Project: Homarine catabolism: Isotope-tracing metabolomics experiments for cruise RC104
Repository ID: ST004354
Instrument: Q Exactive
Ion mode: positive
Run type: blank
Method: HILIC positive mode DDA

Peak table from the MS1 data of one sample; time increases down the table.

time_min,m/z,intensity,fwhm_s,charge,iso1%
23.76,142.0017,1.8e4,69,-,-
23.76,502.9141,1.5e4,80,-,-
23.76,245.0103,8.8e3,8,-,-
23.76,161.0589,6.7e3,13,-,-
23.78,126.0774,2.5e4,87,-,-
23.78,344.9549,2.0e4,66,-,-
23.78,301.9516,1.6e4,29,-,-
23.78,201.0011,1.4e4,74,-,-
23.78,254.9986,9.7e3,24,-,-
23.78,224.9871,8.9e3,21,-,-
23.78,149.0596,8.5e3,17,-,-
23.78,214.0315,8.1e3,39,-,-
23.78,202.0400,7.4e3,10,-,-
23.81,305.9614,1.2e4,43,-,-
23.81,368.9573,1.1e4,37,-,-
23.81,170.0963,9.0e3,17,-,-
23.81,100.0414,7.5e3,8,-,-
23.83,104.0494,2.0e4,26,-,-
23.83,284.1964,1.7e4,96,-,-
23.83,97.9979,9.9e3,14,-,-
23.83,152.1280,8.3e3,15,-,-
23.83,198.9874,7.0e3,14,-,-
23.85,308.9901,9.8e3,15,-,-
23.85,180.9974,8.9e3,18,-,-
23.85,112.0952,7.6e3,22,-,-
23.85,60.0644,7.4e3,21,-,-
23.85,62.0493,6.0e3,7,-,-
23.88,140.0148,2.5e4,185,-,-
23.88,92.0373,2.0e4,26,-,-
23.88,188.9232,1.6e4,40,-,-
23.88,361.9188,1.2e4,79,-,-
23.88,389.9311,9.8e3,8,-,-
23.88,153.0909,7.1e3,21,-,-
23.90,191.9569,1.5e4,89,-,-
23.90,101.0217,1.1e4,12,-,-
23.90,118.1227,1.0e4,17,-,-
23.90,138.9688,9.6e3,45,-,-
23.90,103.5523,9.4e3,29,-,-
23.90,262.0491,8.4e3,8,-,-
23.92,201.0205,1.6e4,51,-,-
23.92,253.9520,8.2e3,22,-,-
23.92,179.0636,7.0e3,12,-,-
23.94,219.9706,1.2e4,11,-,-
23.94,273.9393,1.1e4,26,-,-
23.94,130.0610,1.1e4,20,-,-
23.94,274.9975,8.8e3,17,-,-
23.94,329.9787,7.4e3,7,-,-
23.96,398.9671,1.6e4,57,-,-
23.96,226.0529,1.5e4,57,-,-
23.96,208.9668,1.4e4,79,-,-
23.96,248.0503,1.4e4,35,-,-
23.96,178.0139,1.2e4,95,-,-
23.96,169.1220,1.2e4,34,-,-
23.96,136.9964,8.6e3,28,-,-
23.99,216.0051,2.3e4,54,-,-
23.99,80.9803,1.1e4,17,-,-
23.99,126.0204,1.0e4,93,-,-
24.01,287.9510,1.0e4,16,-,-
24.01,98.9892,9.2e3,41,-,-
24.01,157.0305,8.7e3,15,-,-
24.04,145.9342,2.6e4,118,-,-
24.04,105.0450,2.4e4,20,-,-
24.04,178.0228,1.7e4,49,-,-
24.04,125.9862,1.5e4,47,-,-
24.04,96.0448,1.4e4,66,-,-
24.04,153.0327,1.2e4,16,-,-
24.04,114.1109,1.1e4,34,-,-
24.04,137.0500,9.5e3,69,-,-
24.04,647.8831,8.5e3,14,-,-
24.06,102.0289,1.9e4,43,-,-
24.06,80.0500,1.2e4,43,-,-
24.06,312.0160,1.1e4,12,-,-
24.06,268.9769,1.1e4,20,-,-
24.08,206.9338,2.6e4,76,-,-
24.08,175.9899,1.8e4,84,-,-
24.08,331.0103,1.6e4,70,-,-
24.08,74.5311,1.0e4,12,-,-
24.08,285.9739,8.7e3,29,-,-
24.08,254.9654,8.6e3,18,-,-
24.08,100.0414,8.5e3,16,-,-
24.11,165.0508,1.7e4,56,-,-
24.11,218.0026,1.3e4,37,-,-
24.11,91.0547,8.7e3,27,-,-
24.11,151.1116,8.2e3,11,-,-
24.11,91.0282,8.0e3,12,-,-
24.11,111.1171,7.4e3,14,-,-
24.11,142.0609,7.1e3,9,-,-
24.11,148.1119,7.1e3,10,-,-
24.13,161.0406,2.3e4,63,-,-
24.13,150.9763,2.0e4,56,-,-
24.13,198.0116,1.7e4,18,-,-
24.13,95.0400,1.5e4,48,-,-
24.13,101.0217,1.2e4,26,-,-
24.13,107.0858,1.2e4,35,-,-
24.13,159.9746,1.1e4,26,-,-
24.13,123.0151,1.1e4,26,-,-
24.13,153.0093,9.0e3,19,-,-
24.13,222.0237,8.8e3,14,-,-
24.15,88.0235,1.7e4,8,-,-
24.15,144.0333,9.9e3,12,-,-
24.15,346.9494,9.2e3,18,-,-
24.15,129.0658,9.1e3,24,-,-
24.15,285.9879,7.3e3,13,-,-
24.17,214.9021,2.4e4,33,-,-
24.17,122.6880,1.8e4,30,-,-
24.17,319.1142,1.3e4,24,-,-
24.17,152.1280,8.0e3,20,-,-
24.17,60.0644,7.4e3,20,-,-
24.17,201.0011,7.2e3,11,-,-
24.19,83.0176,1.9e4,83,-,-
24.19,144.1381,1.6e4,48,-,-
24.19,117.0511,1.3e4,78,-,-
24.19,148.9433,1.3e4,47,-,-
24.19,185.0576,1.1e4,26,-,-
24.19,184.0372,9.3e3,14,-,-
24.21,198.0093,2.6e4,21,-,-
24.21,199.1691,1.7e4,40,-,-
24.21,99.9877,1.6e4,103,-,-
24.21,161.0500,1.5e4,98,-,-
24.21,177.0261,1.4e4,62,-,-
24.21,279.1586,1.4e4,23,-,-
24.21,119.9949,1.3e4,62,-,-
24.21,109.1014,1.2e4,25,-,-
24.21,257.9619,1.1e4,89,-,-
24.21,300.9651,9.4e3,16,-,-
24.21,123.0551,8.4e3,15,-,-
24.21,119.0622,8.1e3,13,-,-
24.21,286.9851,7.7e3,10,-,-
24.24,242.9954,1.3e4,9,-,-
24.24,128.0193,1.2e4,51,-,-
24.24,181.1626,1.1e4,18,-,-
24.24,106.0378,1.1e4,103,-,-
24.24,174.9928,9.9e3,14,-,-
24.24,224.0548,7.7e3,11,-,-
24.26,96.0240,1.4e4,45,-,-
24.26,523.8953,1.3e4,19,-,-
24.26,473.9007,1.2e4,27,-,-
24.26,96.0560,1.0e4,20,-,-
24.26,223.0207,8.1e3,21,-,-
24.26,156.0766,8.1e3,9,-,-
24.26,123.1167,7.7e3,13,-,-
24.28,273.1263,2.6e4,80,-,-
24.28,289.9838,2.1e4,48,-,-
24.28,77.0089,1.5e4,31,-,-
24.28,305.9614,1.4e4,23,-,-
24.28,136.0454,1.2e4,28,-,-
24.28,116.9885,1.2e4,8,-,-
24.28,198.0548,1.1e4,34,-,-
24.28,151.0972,1.0e4,10,-,-
24.28,125.0470,1.0e4,20,-,-
24.31,139.0977,1.8e4,22,-,-
24.31,135.1015,1.3e4,78,-,-
24.31,74.9759,1.3e4,40,-,-
24.31,186.1851,1.3e4,33,-,-
24.31,237.9538,1.2e4,13,-,-
24.31,255.9620,1.1e4,30,-,-
24.31,199.9959,1.1e4,28,-,-
24.31,254.9654,8.3e3,11,-,-
24.31,145.0970,7.0e3,19,-,-
24.33,213.2812,2.7e4,28,-,-
24.33,214.9018,2.3e4,12,-,-
24.33,214.9711,1.7e4,23,-,-
24.33,311.9658,1.6e4,35,-,-
24.33,349.9126,8.3e3,10,-,-
24.35,88.0235,2.2e4,24,-,-
24.35,134.9634,1.6e4,47,-,-
24.35,126.0662,1.4e4,18,-,-
24.35,161.0589,1.2e4,33,-,-
24.35,97.0400,1.2e4,60,-,-
24.35,104.0902,1.2e4,9,-,-
24.35,155.0664,1.0e4,48,-,-
24.35,99.0920,9.8e3,28,-,-
24.35,135.9996,9.3e3,41,-,-
24.35,198.9374,8.9e3,20,-,-
24.35,85.0402,8.2e3,26,-,-
24.38,172.9582,2.4e4,47,-,-
24.38,117.9813,2.2e4,22,-,-
24.38,84.0449,2.1e4,15,-,-
24.38,307.9559,1.7e4,8,-,-
24.38,111.5410,1.6e4,28,-,-
24.38,105.0661,1.6e4,33,-,-
24.38,61.0421,1.3e4,49,-,-
24.38,234.1334,1.2e4,13,-,-
24.38,225.9838,1.1e4,25,-,-
24.38,97.0080,7.5e3,24,-,-
24.39,236.9530,2.4e4,16,-,-
24.39,328.9039,1.5e4,5,-,-
24.39,230.0842,1.4e4,43,-,-
24.39,198.9618,1.3e4,16,-,-
24.39,303.9586,1.3e4,16,-,-
24.39,200.0048,1.3e4,25,-,-
24.39,197.9718,1.1e4,52,-,-
24.39,155.0926,1.1e4,7,-,-
24.39,123.0155,1.1e4,33,-,-
24.39,62.0493,1.1e4,28,-,-
24.39,180.9974,1.1e4,21,-,-
24.39,151.0975,1.0e4,7,-,-
24.39,225.2070,8.8e3,24,-,-
24.39,115.0504,8.8e3,16,-,-
24.39,130.0611,8.3e3,5,-,-
24.42,232.1156,1.7e4,68,-,-
24.42,289.9580,1.7e4,16,-,-
24.42,221.9202,1.4e4,8,-,-
24.42,217.1067,1.4e4,32,-,-
24.42,238.9505,1.3e4,13,-,-
24.42,181.9942,1.2e4,22,-,-
24.42,187.1262,8.3e3,18,-,-
24.42,278.9097,8.1e3,8,-,-
24.42,89.0602,7.5e3,22,-,-
24.44,368.8963,1.7e4,13,-,-
24.44,100.0328,1.3e4,23,-,-
24.44,283.9536,1.3e4,41,-,-
24.44,103.5523,1.0e4,9,-,-
24.46,115.0948,1.2e4,36,-,-
24.46,224.9871,1.2e4,35,-,-
24.48,165.0638,1.8e4,15,-,-
24.48,264.9092,1.5e4,11,-,-
24.48,262.9092,1.1e4,16,-,-
24.51,103.5511,1.4e4,78,-,-
24.51,433.8502,1.3e4,8,-,-
24.51,290.9215,1.2e4,12,-,-
24.51,170.9252,1.1e4,20,-,-
24.53,351.8991,1.4e4,12,-,-
24.53,245.9683,1.3e4,12,-,-
24.53,112.0507,1.2e4,78,-,-
24.53,164.1433,1.2e4,9,-,-
24.53,180.9602,8.4e3,11,-,-
24.55,114.9680,2.4e4,24,-,-
24.55,170.0268,2.3e4,82,-,-
24.55,269.9736,1.4e4,31,-,-
24.55,654.7773,1.3e4,10,-,-
24.55,104.0494,1.3e4,21,-,-
24.55,144.9002,1.1e4,10,-,-
24.55,100.9881,9.9e3,9,-,-
24.55,204.9420,9.0e3,16,-,-
24.57,138.0661,1.7e4,25,-,-
24.57,92.0432,1.5e4,54,-,-
24.57,221.9865,1.3e4,19,-,-
24.59,286.9241,2.6e4,30,-,-
24.59,194.9402,1.8e4,17,-,-
24.59,497.8305,1.2e4,9,-,-
24.61,142.9961,2.5e4,30,-,-
24.61,245.9350,2.3e4,27,-,-
24.61,391.8653,2.3e4,11,-,-
24.61,304.9014,1.3e4,17,-,-
24.61,219.9559,1.1e4,15,-,-
24.63,107.0705,2.2e4,92,-,-
24.63,102.0665,1.8e4,38,-,-
24.63,100.0509,1.8e4,56,-,-
24.63,236.8968,1.8e4,26,-,-
24.63,228.1049,1.7e4,52,-,-
24.63,133.0606,1.6e4,14,-,-
24.63,122.9766,1.3e4,6,-,-
24.63,222.9169,1.2e4,17,-,-
24.65,261.9458,2.7e4,21,-,-
24.65,96.0811,2.6e4,12,-,-
24.65,199.1803,1.9e4,23,-,-
24.65,141.0175,1.6e4,15,-,-
24.67,136.0214,2.6e4,26,-,-
24.67,139.9629,1.6e4,11,-,-
24.69,550.8115,2.2e4,14,-,-
24.69,548.8133,2.2e4,16,-,-
24.71,80.9484,2.6e4,9,-,-
24.71,78.9562,2.4e4,18,-,-
24.71,229.0720,2.3e4,24,-,-
24.71,189.9754,1.8e4,16,-,-
24.71,123.7094,1.5e4,8,-,-
24.72,564.8296,2.5e4,9,-,-
24.72,81.5211,2.4e4,9,-,-
24.72,131.0814,2.3e4,30,-,-
24.72,127.0867,2.0e4,18,-,-
24.74,111.0555,2.6e4,78,-,-
24.74,123.9855,2.2e4,13,-,-
24.75,102.0553,2.4e4,14,-,-
24.75,230.9504,1.8e4,8,-,-
24.75,710.8120,1.6e4,4,-,-
24.77,162.9994,2.3e4,20,-,-
24.77,62.8535,1.5e4,4,-,-
24.79,211.9516,2.4e4,11,-,-
24.82,317.0777,2.0e4,26,-,-
24.85,92.5416,2.5e4,15,-,-
